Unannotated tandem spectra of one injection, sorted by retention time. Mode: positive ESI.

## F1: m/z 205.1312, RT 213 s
115.0131/24
140.1111/11
143.0827/13
164.0498/12
164.0813/14
165.1331/10
178.1296/20
186.0612/16
186.1183/6
187.0159/16
187.1303/17
188.1314/14
194.0916/10
199.0587/9
205.1317/100

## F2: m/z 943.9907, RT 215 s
166.0659/17
244.0946/21
256.9540/16
261.0016/22
274.0856/22
345.0814/31
388.1547/17
413.2502/18
456.2297/22
546.6930/21
560.0488/25
567.8852/21
572.1215/21
612.2914/16
702.6774/24
737.2853/29
804.8841/16
812.1663/20
820.4849/22
836.3102/16
836.4369/19
845.4575/28
855.2951/16
881.3379/16
901.3265/23
925.8972/30
941.2001/22
944.0015/100

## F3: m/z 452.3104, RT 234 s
87.0485/12
97.0608/11
109.1335/12
113.0734/14
115.1048/13
141.0861/10
156.0788/19
165.0407/16
237.0886/10
239.0921/13
322.1324/12
329.9533/12
335.1574/11
338.9232/11
342.8242/12
351.6711/14
388.2892/12
405.2045/12
406.3061/14
407.3114/13
409.3279/10
422.0320/16
425.2291/11
426.1947/13
430.9978/12
438.8555/12
450.2299/12
452.3117/100

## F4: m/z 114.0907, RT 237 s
114.0931/100

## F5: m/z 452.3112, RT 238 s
83.0470/5
110.0718/5
123.0377/5
141.0933/6
156.0755/11
164.0419/5
173.1221/8
191.1314/8
222.2124/5
233.0796/5
239.0861/7
252.1781/5
268.0916/5
283.0945/5
311.2178/5
338.1246/8
368.2074/6
369.1213/6
370.4578/5
370.6878/5
390.2995/6
404.1631/5
406.3108/10
423.8670/5
432.2516/5
433.0097/5
433.2542/5
452.3112/100

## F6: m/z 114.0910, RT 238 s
113.9604/23
114.0916/100

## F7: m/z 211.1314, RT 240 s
101.0566/97
105.0308/56
133.1031/56
149.0594/94
153.0924/86
174.0799/100
175.1140/50
176.1460/44
191.0378/58
193.0137/42
193.1217/67

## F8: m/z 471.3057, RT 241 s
115.0856/20
157.1050/21
194.1218/19
202.1073/19
203.1420/18
204.0740/18
215.0745/16
239.0736/16
242.0418/19
256.1624/16
278.2517/23
284.1876/16
291.1507/17
293.1045/21
297.0247/16
310.1505/19
313.1705/18
324.1980/29
331.1699/18
332.1926/16
368.2530/18
371.2143/49
373.2285/22
386.1909/18
396.8417/17
451.2700/17
469.2387/38
471.3073/100

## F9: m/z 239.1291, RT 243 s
105.0316/31
151.1567/41
163.0747/100
164.0698/27
165.0841/47
181.1363/23
197.0600/24
198.1182/33
212.9913/31
219.9351/19
223.1066/28
237.0639/30

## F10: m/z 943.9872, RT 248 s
115.0535/44
167.0757/25
185.1655/20
195.1804/18
271.0997/24
278.0989/25
330.1631/19
354.3239/18
355.0402/26
383.1560/24
389.4774/20
443.1924/42
444.2327/18
467.1403/22
467.2608/19
506.1392/20
524.0503/27
530.0624/24
532.2287/28
567.2722/20
723.8972/20
768.5720/19
773.0892/26
784.6996/25
791.1001/27
835.1113/42
940.3556/32
943.9923/100

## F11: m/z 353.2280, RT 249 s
116.9865/8
121.0644/14
165.0845/12
168.0996/16
193.1385/21
217.0803/11
217.1801/15
232.8733/22
235.1307/16
237.0677/16
237.1413/14
247.0876/13
255.0137/18
261.0404/14
278.9005/11
279.1966/17
294.2075/14
296.1406/11
324.0804/7
333.2141/25
334.1418/11
337.0786/14
337.1299/16
341.3848/14
343.7031/22
351.2175/24
353.2315/100

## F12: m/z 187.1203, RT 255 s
129.9852/8
152.9542/7
184.1047/3
187.1196/100

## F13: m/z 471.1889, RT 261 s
86.0963/15
149.0976/17
176.1065/15
209.0456/14
216.1218/18
227.0575/22
227.1349/16
241.0722/16
245.0697/17
262.9874/13
264.0542/24
265.0713/14
280.2624/14
283.0875/24
284.8686/16
292.8358/16
301.0924/34
310.1862/14
319.1020/24
355.9308/15
357.0588/15
378.0401/19
422.0778/14
425.9695/15
431.1682/15
453.1597/14
469.2640/27
471.1903/100

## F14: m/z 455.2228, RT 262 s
102.0943/13
107.0508/10
109.0650/18
152.0741/9
184.0754/9
191.1068/14
193.0803/9
223.9974/11
233.1651/8
236.1394/9
289.9564/11
313.1147/9
337.1297/7
341.0682/10
341.2448/9
342.3272/9
364.1646/11
372.1505/7
379.1250/7
381.1013/11
389.1834/8
392.2144/12
397.2035/9
435.2467/9
437.1350/10
437.2141/7
453.3546/12
455.2271/100

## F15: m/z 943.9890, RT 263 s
167.0786/26
195.0612/21
195.0946/26
239.1326/26
244.1102/19
333.9670/17
343.1237/16
396.1328/23
412.8011/17
460.2158/21
490.8762/31
497.2593/19
549.5699/17
571.0458/18
589.0311/19
593.3697/28
632.3116/18
638.0735/20
717.1472/18
834.6240/18
865.4712/18
868.9254/24
883.6514/21
885.2268/20
906.6859/18
909.3923/25
939.0817/18
943.9949/100

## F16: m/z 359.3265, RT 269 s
97.0648/2
120.0824/3
136.0905/3
147.1053/2
161.0283/3
183.1739/2
184.0455/2
240.0170/3
240.1667/2
240.2332/100
240.2855/3
241.2361/13
242.2579/2
250.1583/2
253.9554/2
257.0751/2
314.2642/2
317.1800/2
327.2173/3
328.0247/4
328.2267/3
331.2028/2
341.2210/2
343.1749/2
344.1938/3
346.1659/3
359.3265/59

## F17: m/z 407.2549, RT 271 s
121.0445/20
139.0509/39
157.1176/32
169.1182/24
175.0745/25
175.0956/24
230.1217/20
245.1284/25
249.0790/22
257.8676/23
260.1463/25
272.8866/27
283.8742/31
293.1388/28
325.3252/32
327.8913/24
333.0719/19
347.1781/23
362.8997/28
368.8765/19
374.1814/21
388.7039/34
390.2248/19
390.8584/23
391.2680/26
397.1793/26
399.2418/30
407.2606/100

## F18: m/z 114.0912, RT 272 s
114.0688/20
114.0921/100
114.2411/8

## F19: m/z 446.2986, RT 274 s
123.1149/14
156.0783/20
189.1087/16
203.1306/17
209.1405/14
222.9936/14
226.1121/16
228.1319/13
231.1074/14
241.1401/23
245.1343/16
261.1105/14
288.2187/14
335.3104/14
374.8052/16
375.2526/16
377.2304/20
400.2960/22
400.4081/14
401.0180/16
401.3029/28
402.9865/13
403.9825/15
411.1711/14
424.8019/16
429.2480/29
430.9356/13
446.3007/100

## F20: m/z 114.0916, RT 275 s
113.0593/41
114.0912/100
114.1176/28

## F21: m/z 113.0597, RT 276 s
113.0572/100

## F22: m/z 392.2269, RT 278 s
113.0596/100
114.0560/10
173.1141/10
189.0007/12
202.8951/14
223.1394/8
234.1570/6
255.1467/10
257.2249/8
311.0735/10
311.1157/10
314.9350/7
317.2293/8
336.8694/8
345.1400/7
350.7902/10
353.0841/7
355.2953/8
356.2570/9
357.1183/12
368.8877/9
373.1917/6
373.2186/10
374.8979/10
375.2257/6
377.2034/9
385.8074/6
392.2283/23

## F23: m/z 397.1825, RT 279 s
173.0957/7
189.1102/11
217.1706/9
224.8949/8
229.0743/6
240.2234/9
252.1652/7
263.0804/6
299.0530/7
302.9330/14
311.1507/21
317.1263/9
320.8931/12
352.3023/6
353.2427/11
356.2756/6
363.2446/10
365.2711/10
366.2798/14
367.2065/9
377.0022/11
381.2481/7
381.2831/8
393.1014/7
395.1691/12
395.2277/8
395.2839/7
397.1844/100

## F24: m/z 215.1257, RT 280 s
105.0542/100
105.0725/13
106.0607/10
123.0685/11
146.0659/12
174.9636/15
176.9740/11
202.1242/10
204.0996/9
215.1289/25

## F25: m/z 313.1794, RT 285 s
95.0873/8
149.0584/8
173.0957/8
193.0827/8
210.2132/3
255.0639/7
258.8980/7
268.2642/5
276.9079/7
279.0229/10
279.1826/4
290.9061/8
292.0620/10
305.1067/8
311.2190/9
311.2491/7
313.1823/100

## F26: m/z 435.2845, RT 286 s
109.0649/7
125.1008/10
139.0504/18
173.0985/7
177.1252/6
183.1199/8
189.1103/6
190.1167/8
211.1326/7
214.1323/11
229.1469/6
238.8705/7
254.8765/6
273.1694/6
277.1368/8
278.1688/7
324.8582/8
360.9674/7
372.2691/7
382.2095/7
387.7032/6
392.2967/7
395.7477/7
400.8309/8
418.2726/7
425.2580/8
433.2551/8
435.2846/100

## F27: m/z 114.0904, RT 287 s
102.0277/34
114.0921/100

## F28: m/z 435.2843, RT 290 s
111.0791/6
113.0629/7
123.0864/8
139.0506/14
139.0735/7
140.0403/8
141.0791/8
144.1040/7
146.1143/8
149.1145/6
157.0852/9
239.0954/7
259.2093/7
263.1874/8
279.2528/6
292.1612/8
319.8456/7
333.1737/7
339.2719/7
351.7573/6
355.2770/10
374.2778/7
378.8378/7
381.1049/6
416.2686/8
419.2876/7
433.2668/10
435.2867/100

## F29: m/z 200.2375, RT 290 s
139.0663/61
159.9637/100
177.9585/100

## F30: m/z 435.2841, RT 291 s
133.0963/19
139.0495/29
140.0569/22
175.0904/14
176.1038/15
202.1501/18
225.1463/14
233.0798/21
255.2374/32
277.1603/15
278.9269/16
306.0821/14
327.0374/16
350.8505/17
380.7863/14
392.2892/19
399.1744/16
400.1698/15
403.0952/23
411.8384/20
417.2594/19
419.0554/14
419.1207/27
419.2063/17
433.2002/17
433.2670/25
433.3258/15
435.2859/100

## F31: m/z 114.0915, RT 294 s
113.9690/24
114.0668/26
114.0920/100
114.1200/24

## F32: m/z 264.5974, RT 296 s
101.0566/14
105.0716/17
107.0816/18
124.9938/18
133.0643/100
134.0699/19
134.0860/20
135.0817/24
148.9881/13
161.0157/14
179.0200/20
191.0185/24
215.0426/16
221.0443/20
225.0147/20
233.0462/16
239.0184/21
240.0447/13
242.9165/17
243.0513/38
244.0900/16
245.0380/15
246.0772/27
246.9026/12
252.0074/12
253.0874/80
254.0983/24
262.1029/17

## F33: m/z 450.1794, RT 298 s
113.0947/56
119.0872/62
133.0656/98
187.1111/52
195.1750/64
215.1068/48
229.1349/52
241.0733/72
245.1409/48
250.1834/48
297.1365/64
298.1380/50
301.2200/68
317.0984/50
319.1087/54
343.2634/58
344.2271/52
380.1412/56
383.1462/100
383.3513/60
383.6593/48
395.0904/60
404.2472/76
432.2476/48
447.2434/82
448.1916/72
448.2717/52
450.1837/54

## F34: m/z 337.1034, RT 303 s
151.1129/12
181.0616/16
231.0472/25
245.1535/16
261.1432/24
277.2100/14
291.1953/11
307.9838/20
321.1756/21
335.2024/29
335.2235/16
337.1050/100

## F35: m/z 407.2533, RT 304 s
121.0399/11
123.0468/7
130.0536/7
155.1444/7
167.1042/10
191.1775/9
203.0542/11
217.1622/11
223.9317/9
241.9461/10
245.0630/7
276.9016/10
278.2487/9
292.1067/8
295.1506/7
310.9159/7
330.8863/11
332.0587/9
347.6720/7
352.8788/7
364.0845/8
368.8898/8
388.8611/10
389.2412/23
390.2684/8
398.2637/11
404.8923/11
407.2522/100

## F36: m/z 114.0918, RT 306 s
96.9312/12
114.0917/100

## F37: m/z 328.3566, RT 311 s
97.0630/9
109.0983/12
121.1016/9
126.0582/10
168.0350/8
180.0235/2
185.0277/11
197.1891/5
227.0569/4
229.1141/8
231.0685/7
233.9137/7
243.0472/8
262.0064/5
281.2233/7
284.1699/6
289.9191/3
291.1921/5
305.0796/8
306.0578/10
312.2062/7
312.2695/4
316.8293/5
319.8530/4
328.3578/100

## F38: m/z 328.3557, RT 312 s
119.0893/7
130.0495/6
148.0681/5
149.0682/8
202.8725/7
241.0731/4
245.0753/11
263.0797/4
281.2195/6
291.1542/6
293.1353/7
293.2205/8
302.1884/6
305.0686/4
308.1617/8
310.2558/4
312.2936/5
319.1014/6
328.3557/100

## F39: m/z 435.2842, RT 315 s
121.0402/33
121.0993/6
122.0459/6
125.0853/6
135.1445/7
139.0489/6
142.1316/6
198.0852/5
208.1085/6
214.1503/6
234.2400/5
265.0747/7
273.8651/6
277.8474/6
314.1589/7
348.1406/7
370.9878/5
387.3058/5
417.0730/6
417.2755/23
418.1840/6
418.2329/9
418.2691/11
419.2836/5
426.0726/6
433.2715/5
433.6864/8
435.2859/100

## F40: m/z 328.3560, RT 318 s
83.0871/14
95.0799/9
110.1117/15
173.0858/11
194.0641/18
197.0495/11
233.0649/11
235.2071/6
237.2242/9
248.9035/6
256.0612/13
268.2633/53
269.2684/24
271.0840/7
279.0370/12
294.9219/14
295.1579/13
298.1592/9
309.1981/8
311.0779/6
326.3431/7
326.3863/8
328.3587/100

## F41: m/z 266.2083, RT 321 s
84.9616/10
85.0626/19
98.0423/19
196.8841/16
229.1197/13
236.0900/19
240.1557/25
266.2054/100

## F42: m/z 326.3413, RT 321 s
174.1323/16
199.0585/14
210.9676/12
223.1752/10
229.1891/24
239.0675/17
243.0779/3
266.2036/12
268.2541/15
271.0932/11
288.1783/7
289.1426/13
290.8994/9
292.1984/13
293.1387/7
303.9323/6
305.2565/6
308.9033/11
326.3427/100

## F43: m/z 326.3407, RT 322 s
74.8740/11
86.0592/8
133.1054/7
141.0933/9
148.9005/2
173.1326/4
183.1685/4
188.1012/9
189.9713/5
195.1026/4
199.0866/6
232.9155/5
239.0553/5
259.0842/9
262.0093/4
268.2612/8
269.2079/6
273.0971/6
277.1700/9
279.0863/9
307.2570/6
308.3005/8
311.1361/10
324.2269/5
326.3438/100

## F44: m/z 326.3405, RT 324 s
99.0347/14
109.9840/7
133.1030/14
145.0497/7
165.1226/10
169.1181/8
211.0139/9
238.1292/7
261.9351/5
262.8512/5
263.2324/5
263.2938/8
268.2806/7
270.1104/12
276.2721/11
280.2644/7
281.2529/8
289.0851/13
290.8722/7
298.2685/7
308.2561/7
308.2945/8
309.2113/5
309.2569/9
311.1331/10
316.1458/13
326.3408/100

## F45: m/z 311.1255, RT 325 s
95.0835/16
97.0647/9
142.9371/15
147.0882/18
161.1368/12
169.0636/11
197.0656/10
211.1585/10
221.1536/13
222.2270/9
234.1935/16
240.2173/12
252.1368/23
266.9317/6
268.2626/37
293.1760/10
295.2357/10
299.1185/12
309.1201/12
309.2287/11
309.2917/14
311.1269/100

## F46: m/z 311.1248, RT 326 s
95.0815/16
109.0898/19
113.0988/13
125.0605/19
142.9376/24
169.0662/12
199.0809/16
220.0711/13
225.0324/12
253.0927/3
254.2187/12
267.0913/3
268.2610/16
269.1162/10
269.2698/13
287.9248/15
289.0715/13
291.2017/17
295.1982/18
309.0957/12
311.1278/100

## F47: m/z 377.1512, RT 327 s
136.9280/21
154.9310/30
172.1617/21
172.9414/34
173.1141/22
175.0480/28
190.9553/19
211.9348/21
233.8859/21
261.1396/22
261.1718/19
305.1103/56
306.1164/24
311.1220/46
315.0977/18
320.8825/24
323.1191/26
329.1399/19
329.1724/25
341.1274/100
345.1918/28
352.2240/18
359.1360/63
359.2402/33
360.1526/21
367.1609/24
369.8407/26
377.1507/36

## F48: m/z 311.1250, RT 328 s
142.9411/27
147.1198/22
160.9298/17
167.1042/13
197.9615/16
227.0814/16
268.2617/13
277.2032/17
279.0798/11
295.2259/12
297.1555/26
309.1310/10
309.2054/23
311.1285/100

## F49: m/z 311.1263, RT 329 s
123.0578/8
142.9405/33
160.9477/6
161.0968/9
169.0485/6
180.0797/10
197.0578/7
203.1538/8
227.0750/10
251.1234/8
268.2642/16
269.8852/8
286.8789/10
290.9714/13
291.1413/9
295.2263/6
309.1245/7
309.1630/10
309.2006/11
309.2825/7
311.1269/100

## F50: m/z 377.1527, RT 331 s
154.9311/15
172.9384/18
188.1258/22
241.1815/23
242.1010/18
255.2297/15
256.1978/21
257.1198/20
275.1183/21
277.1436/18
278.1457/18
295.0172/15
297.2001/16
299.0844/21
299.9323/19
305.1280/22
318.2200/24
323.0626/18
323.0981/21
323.1109/19
341.1288/100
342.1299/35
359.0216/19
359.1430/51
359.2330/21
361.1378/18
361.1719/20
377.1477/24

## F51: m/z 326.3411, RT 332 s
99.9884/15
159.0583/15
204.9230/5
247.1532/9
268.1374/14
292.8356/14
297.2414/15
310.3088/7
311.1232/11
324.3204/12
326.3411/100

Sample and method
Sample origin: Homo sapiens
MS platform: maXis
Study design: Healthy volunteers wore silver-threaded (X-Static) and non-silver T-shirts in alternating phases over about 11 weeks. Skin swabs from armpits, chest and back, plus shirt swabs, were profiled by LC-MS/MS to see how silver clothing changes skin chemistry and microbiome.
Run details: clinical group: healthy; material: skin swab, chest; method: reverse phase C18, positive ESI, Maxis Impact II; time: Week 7
Data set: Lululemon clothes study
